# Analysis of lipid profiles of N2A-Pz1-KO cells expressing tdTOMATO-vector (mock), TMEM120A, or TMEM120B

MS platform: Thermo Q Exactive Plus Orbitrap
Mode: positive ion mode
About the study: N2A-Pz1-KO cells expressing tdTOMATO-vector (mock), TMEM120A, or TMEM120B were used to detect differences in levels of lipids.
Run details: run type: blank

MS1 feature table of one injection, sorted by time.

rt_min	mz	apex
14.97	537.915	1.4e4
14.97	995.330	1.4e4
14.98	1130.313	5.6e4
14.98	566.586	4.8e4
14.98	1137.319	2.8e4
14.98	413.362	1.6e4
14.98	512.467	1.5e4
14.98	409.440	1.8e4
14.99	594.617	5.7e4
14.99	1177.328	5.2e4
14.99	563.575	3.4e4
14.99	550.911	2.7e4
14.99	682.670	2.5e4
14.99	370.331	2.0e4
14.99	370.295	1.3e4
15.00	812.696	5.4e4
15.00	712.680	3.9e4
15.00	680.581	2.9e4
15.00	310.201	1.4e4
15.00	514.337	1.4e4
15.01	1174.330	2.7e4
15.01	638.643	2.6e4
15.01	371.101	1.4e4
15.02	642.566	3.2e4
15.02	342.336	2.2e4
15.02	582.999	2.2e4
15.02	798.681	2.1e4
15.02	764.348	2.0e4
15.02	489.393	1.9e4
15.02	487.358	1.6e4
15.02	301.177	1.6e4
15.02	337.329	1.6e4
15.02	465.295	1.6e4
15.03	456.140	1.7e4
15.04	792.604	3.2e4
15.04	722.526	2.3e4
15.04	807.623	4.0e4
15.04	567.914	3.1e4
15.04	536.576	2.1e4
15.04	768.670	2.0e4
15.04	394.243	1.6e4
15.05	341.304	5.6e4
15.05	311.313	2.2e4
15.05	310.230	1.8e4
15.05	358.241	1.6e4
15.05	322.258	1.6e4
15.05	314.341	1.5e4
15.05	625.576	1.4e4
15.06	524.576	5.7e4
15.06	505.534	4.2e4
15.06	726.696	2.7e4
15.06	510.560	2.4e4
15.07	612.592	2.0e4
15.07	487.447	1.8e4
15.07	664.020	1.6e4
15.07	628.498	1.6e4
15.07	611.184	1.5e4
15.08	670.634	4.3e4
15.08	696.686	3.9e4
15.08	468.389	3.8e4
15.08	813.700	3.1e4
15.09	648.561	5.4e4
15.09	584.560	2.1e4
15.09	793.608	2.0e4
15.09	437.471	2.0e4
15.09	356.315	1.6e4
15.09	653.663	1.5e4
15.10	636.555	4.9e4
15.10	545.456	4.1e4
15.10	558.508	2.6e4
15.10	641.511	1.9e4
15.10	595.621	1.6e4
15.10	617.622	1.6e4
15.11	556.529	3.9e4
15.11	626.644	2.0e4
15.11	479.372	1.7e4
15.11	324.238	1.7e4
15.11	640.696	4.4e4
15.11	652.659	3.4e4
15.11	410.347	2.3e4
15.11	446.238	2.1e4
15.11	671.637	2.0e4
15.11	465.502	2.0e4
15.11	727.663	1.6e4
15.12	534.885	5.5e4
15.12	740.675	4.2e4
15.12	567.912	3.6e4
15.12	577.591	3.2e4
15.12	664.587	2.7e4
15.12	712.644	1.8e4
15.12	562.993	1.5e4
15.12	456.391	1.4e4
15.12	358.241	1.4e4
15.13	433.335	5.6e4
15.13	640.660	2.8e4
15.13	626.680	2.7e4
15.13	392.227	1.8e4
15.13	348.274	1.6e4
15.13	631.636	1.5e4
15.14	661.537	4.2e4
15.14	641.699	2.5e4
15.14	637.559	2.3e4
15.14	311.294	1.5e4
15.15	726.660	3.3e4
15.15	598.576	1.6e4
15.15	587.952	1.4e4
15.16	658.587	3.5e4
15.16	655.678	1.7e4
15.16	437.345	1.6e4
15.16	465.295	1.5e4
15.17	473.398	1.9e4
15.17	359.206	1.8e4
15.17	544.508	4.9e4
15.17	638.681	2.2e4
15.17	436.254	1.8e4
15.17	564.498	1.4e4
15.18	699.595	3.9e4
15.18	682.597	2.5e4
15.18	624.665	2.0e4
15.18	326.378	1.9e4
15.18	400.350	1.4e4
15.18	638.655	1.3e4
15.18	671.600	1.3e4
15.19	740.712	2.8e4
15.19	337.329	1.7e4
15.19	573.528	1.3e4
15.20	358.310	1.8e4
15.20	625.632	1.7e4
15.20	494.411	1.7e4
15.20	414.269	1.5e4
15.20	316.284	1.4e4
15.20	417.336	1.4e4
15.20	593.597	1.3e4
15.20	456.391	1.3e4
15.21	512.415	3.5e4
15.21	591.607	3.3e4
15.21	563.522	1.5e4
15.21	546.400	1.4e4
15.21	885.366	1.3e4
15.22	622.649	4.9e4
15.22	363.196	3.5e4
15.22	654.675	3.3e4
15.22	670.597	2.9e4
15.22	451.450	1.8e4
15.22	493.534	1.5e4
15.22	461.172	1.4e4
15.22	373.273	1.3e4
15.22	590.550	1.3e4
15.23	437.373	2.1e4
15.23	519.549	5.2e4
15.23	572.524	4.1e4
15.23	636.665	3.9e4
15.23	624.628	3.4e4
15.23	605.623	2.4e4
15.23	710.701	2.3e4
15.23	351.304	1.9e4
15.23	645.652	1.8e4
15.23	321.149	1.6e4
15.23	451.908	1.4e4
15.23	409.382	1.3e4
15.23	445.408	1.3e4
15.24	608.633	3.5e4
15.24	491.518	3.0e4
15.24	692.727	2.3e4
15.24	623.652	2.3e4
15.24	720.758	2.2e4
15.24	534.962	1.5e4
15.24	752.564	1.4e4
15.25	732.616	5.8e4
15.25	452.321	1.5e4
15.26	666.674	1.9e4
15.26	448.232	1.4e4
15.26	450.357	1.4e4
15.27	589.947	5.9e4
15.27	392.264	1.5e4
15.28	700.598	2.0e4
15.28	598.016	1.6e4
15.29	623.972	3.9e4
15.29	724.717	3.4e4
15.29	637.668	1.8e4
15.29	490.264	1.7e4
15.29	578.623	1.4e4
15.30	302.196	1.9e4
15.30	318.191	1.7e4
15.30	567.914	3.5e4
15.30	706.743	2.6e4
15.30	402.357	2.0e4
15.30	671.637	1.5e4
15.30	348.274	1.4e4
15.31	325.310	1.8e4
15.31	449.471	1.5e4
15.32	609.637	1.7e4
15.32	520.553	1.7e4
15.32	681.694	1.4e4
15.33	442.301	1.9e4
15.33	754.727	1.8e4
15.33	455.298	1.7e4
15.33	558.524	1.5e4
15.33	548.584	1.4e4
15.34	768.707	2.6e4
